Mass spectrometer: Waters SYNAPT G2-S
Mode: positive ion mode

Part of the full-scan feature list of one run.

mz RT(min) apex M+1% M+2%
157.102 6.34 8.3e2 - -
323.183 6.34 7.8e2 - -
281.135 6.34 6.4e2 - -
171.117 6.40 1.2e3 - -
415.192 6.40 1.1e3 - -
221.153 6.40 9.3e2 - -
161.060 6.48 7.6e2 - -
247.168 6.54 1.4e3 - -
117.070 6.54 1.3e3 - -
427.192 6.54 1.3e3 - -
229.157 6.54 1.2e3 - -
307.153 6.54 9.9e2 - -
203.143 6.54 8.1e2 - -
185.132 6.54 6.8e2 - -
169.101 6.54 6.7e2 - -
173.095 6.62 9.7e2 - -
245.152 6.62 9.5e2 - -
175.148 6.62 6.9e2 - -
291.157 6.68 7.5e2 - -
319.152 6.74 1.3e3 - -
177.127 6.74 1.0e3 - -
232.995 6.82 1.3e3 - -
414.269 6.82 9.3e2 - -
347.184 6.88 1.0e3 - -
393.224 6.88 8.2e2 - -
469.202 6.88 7.7e2 - -
349.198 6.88 7.5e2 - -
375.213 6.88 5.4e2 - -
207.174 7.02 1.4e3 - -
277.215 7.10 1.1e3 - -
523.285 7.10 1.0e3 - -
483.251 7.10 8.3e2 - -
233.154 7.10 5.8e2 - -
287.099 7.10 5.4e2 - -
331.187 7.16 5.1e2 - -
479.262 7.16 3.2e2 - -
289.177 7.21 1.2e3 - -
382.257 7.29 1.2e3 - -
218.928 7.29 3.1e2 - -
279.232 7.35 1.4e3 - -
346.203 7.35 7.2e2 - -
469.243 7.35 5.0e2 - -
171.120 7.35 3.8e2 - -
495.255 7.35 3.2e2 - -
271.187 7.43 1.4e3 - -
249.185 7.43 1.3e3 - -
419.203 7.43 1.2e3 - -
519.257 7.43 1.0e3 - -
635.373 7.43 3.5e2 - -
101.965 7.43 3.1e2 - -
117.960 7.49 1.0e3 - -
441.185 7.49 4.2e2 - -
142.986 7.49 3.0e2 - -
333.204 7.57 8.2e2 - -
184.886 7.57 6.5e2 - -
414.265 7.57 6.1e2 - -
537.297 7.57 4.2e2 - -
449.251 7.62 9.8e2 - -
149.024 7.62 4.1e2 - -
112.967 7.62 3.0e2 - -
125.972 7.62 2.4e2 - -
194.119 7.68 8.7e2 - -
357.204 7.68 6.2e2 - -
619.307 7.68 3.7e2 - -
361.149 7.68 2.9e2 - -
200.864 7.68 2.1e2 - -
199.092 7.68 2.1e2 - -
209.115 7.76 3.2e2 - -
145.955 7.76 3.1e2 - -
275.164 7.76 2.2e2 - -
251.161 7.76 2.0e2 - -
101.960 7.82 4.3e2 - -
464.283 7.82 2.0e2 - -
140.996 7.89 3.7e2 - -
337.196 7.89 2.5e2 - -
359.216 7.89 2.5e2 - -
235.205 7.95 4.7e2 - -
243.883 7.95 4.5e2 - -
137.965 7.95 2.8e2 - -
405.168 7.95 2.3e2 - -
288.920 7.95 1.9e2 - -
150.102 7.95 1.8e2 - -
449.199 7.95 1.4e2 - -
285.202 8.03 1.1e3 - -
100.510 8.03 8.1e2 - -
186.187 8.03 3.5e2 - -
182.962 8.03 3.0e2 - -
108.069 8.03 2.4e2 - -
245.878 8.03 2.4e2 - -
116.963 8.03 2.2e2 - -
252.876 8.03 1.9e2 - -
135.971 8.03 1.9e2 - -
149.060 8.09 1.1e3 - -
215.889 8.09 5.0e2 - -
140.991 8.09 4.9e2 - -
217.884 8.09 1.6e2 - -
339.250 8.14 1.2e3 - -
351.214 8.14 9.2e2 - -
220.114 8.14 5.5e2 - -
283.187 8.14 4.9e2 - -
116.973 8.14 4.2e2 - -
315.175 8.14 2.7e2 - -
496.338 8.14 2.3e2 - -
279.193 8.22 2.3e2 - -
306.894 8.22 1.6e2 - -
436.345 8.28 1.1e3 - -
249.182 8.28 7.4e2 - -
321.238 8.28 5.0e2 - -
325.198 8.28 4.5e2 - -
367.245 8.28 3.8e2 - -
317.132 8.28 2.0e2 - -
165.991 8.36 7.6e2 - -
385.177 8.36 6.3e2 - -
321.203 8.36 4.2e2 - -
311.125 8.36 3.9e2 - -
167.987 8.36 3.3e2 - -
337.320 8.36 2.4e2 - -
275.159 8.36 2.2e2 - -
305.209 8.36 2.2e2 - -
271.165 8.36 2.0e2 - -
680.893 8.42 7.1e2 - -
119.957 8.42 2.4e2 - -
236.168 8.50 9.8e2 - -
181.072 8.50 4.8e2 - -
302.077 8.50 3.0e2 - -
143.959 8.55 6.5e2 - -
143.981 8.55 4.0e2 - -
133.975 8.55 3.7e2 - -
195.120 8.55 3.1e2 - -
263.197 8.61 7.9e2 - -
293.208 8.61 7.4e2 - -
163.075 8.61 6.5e2 - -
305.205 8.61 2.7e2 - -
138.980 8.61 2.3e2 - -
277.178 8.69 1.1e3 - -
517.331 8.75 1.2e3 - -
126.960 8.75 7.6e2 - -
605.384 8.75 6.6e2 - -
102.955 8.75 4.3e2 - -
566.331 8.75 4.3e2 - -
101.965 8.75 3.0e2 - -
113.965 8.83 2.6e2 - -
121.040 8.83 2.5e2 - -
116.974 8.83 2.3e2 - -
349.235 8.88 6.5e2 - -
551.320 8.88 5.0e2 - -
132.056 8.88 4.2e2 - -
430.240 8.88 2.7e2 - -
341.205 8.96 1.3e3 - -
295.186 8.96 9.4e2 - -
508.381 8.96 8.0e2 - -
457.274 8.96 3.5e2 - -
128.957 8.96 2.1e2 - -
156.042 9.02 6.3e2 - -
174.089 9.08 5.7e2 - -
325.214 9.08 2.0e2 - -
321.239 9.16 9.5e2 - -
414.265 9.16 3.5e2 - -
367.245 9.16 3.3e2 - -
303.103 9.16 2.9e2 - -
231.121 9.16 2.5e2 - -
399.213 9.22 9.0e2 - -
311.219 9.22 8.7e2 - -
315.229 9.22 6.4e2 - -
305.242 9.30 9.3e2 - -
357.239 9.30 7.7e2 - -
536.164 9.30 6.8e2 - -
558.091 9.30 5.6e2 - -
242.847 9.30 4.3e2 - -
559.090 9.30 4.1e2 - -
153.066 9.30 3.7e2 - -
374.302 9.36 8.9e2 - -
557.092 9.36 8.5e2 - -
251.045 9.36 7.3e2 - -
230.139 9.36 6.7e2 - -
413.290 9.36 4.7e2 - -
329.243 9.36 4.3e2 - -
195.122 9.36 3.9e2 - -
307.223 9.36 3.7e2 - -
120.080 9.36 3.7e2 - -
622.469 9.44 6.1e2 - -
329.192 9.44 4.0e2 - -
621.270 9.44 3.8e2 - -
338.343 9.44 3.4e2 - -
307.185 9.44 3.0e2 - -
268.264 9.44 2.5e2 - -
351.250 9.49 1.3e3 - -
114.067 9.49 9.9e2 - -
691.499 9.49 8.7e2 - -
144.102 9.49 8.4e2 - -
221.003 9.49 7.1e2 - -
220.111 9.49 6.5e2 - -
445.167 9.49 5.5e2 - -
104.071 9.49 4.7e2 - -
449.198 9.49 4.7e2 - -
313.162 9.49 4.6e2 - -
421.229 9.49 4.4e2 - -
359.104 9.49 3.9e2 - -
339.156 9.49 3.5e2 - -
165.048 9.49 3.3e2 - -
